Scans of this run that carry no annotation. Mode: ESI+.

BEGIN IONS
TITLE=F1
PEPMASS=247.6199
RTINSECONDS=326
69.038 25
81.039 33
95.057 25
98.947 100
116.959 39
130.976 25
134.956 37
135.094 36
141.996 23
147.095 27
159.094 24
162.952 56
180.966 47
209.067 28
226.094 38
234.103 34
238.096 35
244.107 39
END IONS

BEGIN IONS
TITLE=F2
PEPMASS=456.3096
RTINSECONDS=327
81.040 8
95.058 9
109.075 5
121.076 3
123.092 14
137.109 3
150.037 4
168.048 31
196.152 23
197.155 3
208.153 19
250.202 7
264.218 15
265.223 4
276.220 8
332.285 100
333.288 22
334.292 3
END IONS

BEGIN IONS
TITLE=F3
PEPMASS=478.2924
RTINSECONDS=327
136.049 12
146.986 6
150.066 7
218.136 17
219.140 5
352.253 18
354.268 96
355.273 25
403.246 19
404.250 14
412.273 7
414.293 17
416.253 25
417.256 8
418.269 55
419.272 17
476.277 12
478.292 100
END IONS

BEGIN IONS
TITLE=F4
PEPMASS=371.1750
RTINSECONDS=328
93.042 1
121.076 1
131.061 1
133.076 1
145.080 2
147.096 1
155.063 1
157.079 1
159.094 1
171.097 1
173.112 1
299.150 8
300.157 1
311.185 1
313.205 1
343.179 1
369.195 16
371.175 100
END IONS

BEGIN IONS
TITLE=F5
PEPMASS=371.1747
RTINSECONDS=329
105.043 4
107.058 3
119.060 5
121.076 4
131.062 4
133.077 4
143.061 3
145.080 3
147.093 4
157.081 4
159.094 4
163.087 3
187.130 3
197.114 3
299.149 5
323.157 3
369.196 57
371.176 100
END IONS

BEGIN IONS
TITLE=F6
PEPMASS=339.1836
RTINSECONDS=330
93.040 2
105.043 3
119.062 3
121.078 2
133.077 3
135.095 2
143.061 2
145.077 2
147.057 2
149.074 3
157.081 3
159.097 4
161.075 2
161.115 2
169.081 2
173.112 2
337.162 3
339.184 100
END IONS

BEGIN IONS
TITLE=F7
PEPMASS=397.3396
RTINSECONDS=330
105.044 35
109.075 33
133.077 46
135.094 31
145.079 60
147.095 71
157.079 51
159.096 98
161.113 46
211.133 28
213.148 30
253.183 31
271.190 28
309.250 35
337.282 33
339.184 48
379.327 100
397.339 26
END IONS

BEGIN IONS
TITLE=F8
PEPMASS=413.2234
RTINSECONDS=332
104.081 8
112.965 4
119.060 3
133.077 5
145.078 4
159.096 5
162.926 4
180.938 4
184.054 11
198.951 3
210.951 3
261.146 4
270.152 4
341.170 3
353.200 47
354.203 10
359.180 3
413.224 100
END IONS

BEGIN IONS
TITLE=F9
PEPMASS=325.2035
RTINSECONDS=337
93.042 3
105.043 5
107.059 4
119.060 4
121.077 5
133.079 4
141.000 5
145.079 3
147.094 4
159.010 3
161.052 6
171.074 8
180.080 21
181.081 4
189.085 14
322.698 3
323.190 3
325.204 100
END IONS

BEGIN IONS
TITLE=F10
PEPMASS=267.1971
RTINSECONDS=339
131.062 16
143.062 17
145.078 30
155.064 25
157.080 34
159.096 30
169.081 59
170.087 16
171.097 25
183.098 39
185.115 18
197.114 59
199.130 18
211.131 58
225.148 28
237.148 19
252.173 19
267.197 100
END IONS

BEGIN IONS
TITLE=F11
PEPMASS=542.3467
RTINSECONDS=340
136.049 4
146.988 5
150.067 5
220.151 4
358.300 62
359.304 16
360.313 5
407.277 14
408.283 9
409.283 3
418.323 62
419.326 17
467.299 11
468.307 7
482.324 68
483.326 20
484.326 4
542.347 100
END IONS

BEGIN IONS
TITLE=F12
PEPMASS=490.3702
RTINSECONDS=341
86.067 1
104.080 54
105.083 3
132.078 18
133.082 1
490.370 100
END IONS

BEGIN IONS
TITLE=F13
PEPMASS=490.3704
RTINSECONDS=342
104.080 72
105.084 4
132.078 22
133.081 2
432.251 1
490.370 100
END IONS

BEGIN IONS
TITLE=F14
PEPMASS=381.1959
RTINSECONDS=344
81.041 17
95.058 12
105.044 36
107.059 18
119.061 16
121.041 12
121.076 28
131.063 21
145.079 23
159.096 28
171.099 22
321.172 39
323.188 47
325.205 30
339.183 64
340.189 19
357.198 17
381.196 100
END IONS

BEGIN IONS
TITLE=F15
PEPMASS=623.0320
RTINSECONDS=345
154.989 13
173.001 5
234.963 7
252.974 13
289.931 6
325.203 8
331.945 7
351.951 5
393.964 18
413.970 10
415.966 10
455.983 14
475.989 17
477.985 32
540.004 86
541.008 8
558.016 24
623.033 100
END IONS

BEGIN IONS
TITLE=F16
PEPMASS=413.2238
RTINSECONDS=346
119.061 9
133.077 15
145.079 16
147.094 10
155.064 11
157.080 9
159.094 8
171.097 9
173.112 9
183.099 9
187.131 7
197.114 9
353.199 30
355.216 100
356.218 15
395.324 12
411.209 9
413.222 14
END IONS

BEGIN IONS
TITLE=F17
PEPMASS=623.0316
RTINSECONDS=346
154.989 13
234.961 8
252.974 11
289.931 6
325.203 7
331.945 9
351.952 5
393.963 17
413.972 11
415.967 10
455.982 14
457.980 4
475.991 17
477.985 30
540.005 81
541.006 10
558.015 25
623.032 100
END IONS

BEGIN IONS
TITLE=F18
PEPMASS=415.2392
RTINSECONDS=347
105.043 5
119.061 4
121.076 4
131.063 3
133.078 4
145.078 6
159.095 4
161.111 4
169.083 3
183.098 5
195.095 3
321.172 3
353.200 6
355.216 65
356.219 13
357.222 3
413.222 7
415.239 100
END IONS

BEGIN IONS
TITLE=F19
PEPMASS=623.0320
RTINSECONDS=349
289.932 4
325.206 4
331.945 7
351.952 6
393.963 15
395.961 4
413.971 9
415.966 9
455.985 13
457.977 5
475.989 15
477.986 27
540.004 75
541.006 10
558.016 26
623.032 100
END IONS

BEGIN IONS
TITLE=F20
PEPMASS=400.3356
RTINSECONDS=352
84.999 100
86.002 4
95.058 3
107.059 2
144.079 14
145.081 2
239.221 5
341.259 19
342.262 3
400.335 76
END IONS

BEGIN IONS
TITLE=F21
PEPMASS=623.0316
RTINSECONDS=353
289.931 5
325.204 4
331.944 9
351.951 7
393.963 17
413.972 10
415.967 9
455.982 16
457.980 6
475.991 19
477.985 32
540.004 86
541.007 10
558.014 26
623.031 100
END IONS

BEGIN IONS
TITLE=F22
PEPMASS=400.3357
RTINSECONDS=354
84.999 100
86.002 4
93.042 2
95.058 3
144.079 15
145.079 2
239.222 6
257.232 2
341.259 15
342.262 2
398.263 8
400.335 68
END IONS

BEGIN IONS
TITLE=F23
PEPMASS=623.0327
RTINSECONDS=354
289.931 5
325.203 5
331.944 7
351.951 5
393.963 18
413.970 9
415.967 9
455.982 14
457.980 5
475.989 15
477.986 30
540.003 78
541.006 7
558.016 23
623.032 100
END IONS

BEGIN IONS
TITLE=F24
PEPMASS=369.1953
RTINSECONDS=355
91.026 5
105.043 6
107.063 7
109.073 4
119.061 6
121.075 10
133.077 11
143.061 5
145.078 6
157.081 7
169.084 4
173.114 4
179.020 4
308.225 5
311.188 4
327.219 6
367.213 8
369.195 100
END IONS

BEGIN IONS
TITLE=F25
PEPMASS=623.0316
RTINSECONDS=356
289.931 4
325.203 9
331.943 6
351.952 6
353.946 4
393.964 15
413.969 9
415.965 10
455.983 14
457.979 4
475.990 15
477.985 30
478.982 4
540.004 78
541.005 9
558.014 26
623.031 100
END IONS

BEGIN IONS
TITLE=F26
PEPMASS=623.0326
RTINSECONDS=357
289.932 5
325.205 4
329.948 3
331.946 8
351.952 5
393.963 16
413.972 11
415.966 9
455.983 15
457.978 5
475.991 17
477.986 31
540.004 80
541.008 7
558.016 25
623.032 100
END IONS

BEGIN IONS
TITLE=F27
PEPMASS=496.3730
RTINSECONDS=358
86.067 21
95.058 8
104.080 100
124.975 28
133.078 12
157.080 7
184.054 100
185.057 14
256.216 8
343.186 9
359.183 10
434.263 40
435.272 11
436.266 6
465.322 15
494.286 31
494.356 10
496.372 67
END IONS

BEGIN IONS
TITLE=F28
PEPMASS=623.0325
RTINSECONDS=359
289.933 6
325.204 5
331.944 7
351.953 5
393.964 15
413.972 10
415.967 8
455.982 16
457.978 4
475.990 17
477.986 27
478.986 4
540.004 74
541.006 8
558.014 26
623.032 100
END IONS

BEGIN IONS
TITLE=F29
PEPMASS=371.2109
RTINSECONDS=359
95.057 17
105.044 8
107.060 7
119.060 9
121.078 7
145.079 8
147.093 9
157.078 12
159.096 10
171.097 7
183.099 6
185.113 6
283.253 6
296.320 15
326.329 22
327.337 8
369.196 100
371.210 55
END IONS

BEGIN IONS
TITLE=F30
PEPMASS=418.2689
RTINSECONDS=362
109.024 1
136.050 2
150.066 6
151.072 1
155.987 2
171.012 2
198.038 1
212.056 1
218.135 22
219.142 5
281.129 1
286.202 4
287.208 1
354.268 44
355.271 9
356.276 1
403.244 4
418.269 100
END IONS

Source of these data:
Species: Sarcophyton glaucum
Mass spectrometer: maXis
Study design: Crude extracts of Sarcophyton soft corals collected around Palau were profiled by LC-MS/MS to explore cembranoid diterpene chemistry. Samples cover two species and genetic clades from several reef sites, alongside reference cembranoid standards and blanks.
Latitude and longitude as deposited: 7.08 N, 134.26 E
Method: C18 reverse phase, ESI positive, maXis
Extract: dichloromethane-methanol (1:1)
Setting: Turtle Cove
Material: soft coral crude extract
Strain: S. glaucum clade D
Dataset: Sarcophyton coral samples from Palau
Keywords: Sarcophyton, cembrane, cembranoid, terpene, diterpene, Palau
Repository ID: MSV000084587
